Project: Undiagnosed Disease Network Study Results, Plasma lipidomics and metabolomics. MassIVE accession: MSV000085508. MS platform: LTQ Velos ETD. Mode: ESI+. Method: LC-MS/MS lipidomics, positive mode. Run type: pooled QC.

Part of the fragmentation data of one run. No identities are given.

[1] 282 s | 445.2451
123.0888 200
151.0861 299
197.0297 115
217.0818 137
242.1044 153
251.2020 155
256.9354 117
261.2534 618
283.1444 128
285.2124 135
300.3130 140
333.1911 741
374.3008 113
383.3857 283
387.1910 192
399.3443 101
409.3010 433
412.9979 145
426.9957 999
428.1274 507
429.0122 818
436.3185 164

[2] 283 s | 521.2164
264.1923 188
265.1340 66
279.2254 82
281.2620 68
301.0672 93
303.1235 155
311.3483 74
347.3611 338
365.2347 75
395.1340 649
403.2148 74
407.2330 77
453.1620 109
456.9613 82
460.6954 129
467.3879 65
485.2036 236
489.2744 110
502.4323 838
503.4494 999
504.2279 298
512.9133 105

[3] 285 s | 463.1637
188.9942 61
245.1698 39
253.1224 62
275.0269 345
313.0205 22
351.0880 152
407.1144 999
408.1418 21
445.2903 46

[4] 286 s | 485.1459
184.0429 27
233.0820 22
291.0571 27
293.1750 27
302.2920 35
349.2927 21
365.0765 29
386.8389 36
425.1923 70
426.1877 31
426.9776 44
439.2411 24
440.2132 63
441.3076 50
443.2185 24
448.4815 24
449.2485 25
453.1278 26
466.0843 84
467.2148 999
468.2509 261
476.6580 160

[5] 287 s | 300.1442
83.0796 98
90.0945 87
113.0385 133
113.9188 128
137.1608 112
138.0992 82
168.1187 315
179.0904 141
181.0054 101
193.8434 122
206.1826 84
208.2320 96
226.8710 101
240.2195 337
240.9805 97
242.1089 182
253.1213 164
254.2803 83
264.2982 177
272.2923 155
282.2158 983
283.2444 999

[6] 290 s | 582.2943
111.8450 340
222.0145 688
250.1554 296
305.3055 243
439.1258 999
449.4567 287
495.1884 889
504.1669 344

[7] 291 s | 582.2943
222.2618 24
462.3390 40
484.0276 87
484.9870 67
495.1853 999
496.8775 50
497.5366 43
500.3660 20
509.2354 50
522.3998 30
523.0137 30
524.2457 59
538.2029 28
564.2692 151
565.1302 79
570.3997 42

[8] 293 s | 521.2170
236.1591 51
264.2851 284
265.2760 52
279.2048 225
280.2152 57
329.3195 86
347.2319 945
365.3224 85
391.2556 72
395.1732 212
461.1637 150
463.2539 176
467.3854 83
485.2593 204
489.3783 105
490.4177 59
500.7039 63
502.4706 729
503.3640 999
504.2406 197
511.1909 75
512.9080 75

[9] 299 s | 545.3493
263.2270 74
347.1805 74
355.0219 70
357.1119 140
375.2268 70
409.0157 114
415.1885 69
423.2991 210
446.8697 132
460.1697 151
471.0067 148
478.2956 85
482.4670 133
485.0348 463
486.9275 172
495.2514 83
500.7360 77
502.8943 73
513.2863 189
527.1201 999
528.2296 200
536.4448 147

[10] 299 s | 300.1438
97.9831 51
123.9988 144
127.1033 80
137.0787 80
157.0238 87
198.1354 59
200.0655 70
203.0914 86
230.1538 66
239.1983 111
240.0864 428
240.9214 190
244.0574 557
245.1108 84
253.2348 55
254.2396 167
257.9102 53
259.0906 157
268.1773 192
282.1640 350
283.0700 999
284.1431 105

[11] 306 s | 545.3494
269.0453 114
341.1212 153
357.4094 87
371.1707 81
374.4157 102
377.3644 83
385.1485 91
423.4357 87
447.0315 166
459.9649 78
482.3407 130
484.2287 108
485.1662 408
486.1694 131
487.1521 200
488.0082 90
489.0976 93
502.9681 265
509.3735 144
513.3150 198
527.3041 999
528.2494 208

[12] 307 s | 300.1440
89.9544 151
97.0713 140
110.1405 79
111.0016 155
125.1330 114
136.0923 81
168.0565 109
172.1649 118
176.2122 321
210.2610 133
213.0776 137
239.2121 87
240.1324 125
242.2678 96
243.2263 81
244.1459 862
254.1823 282
258.2641 102
271.9146 129
282.2757 753
283.3181 999
284.0904 97
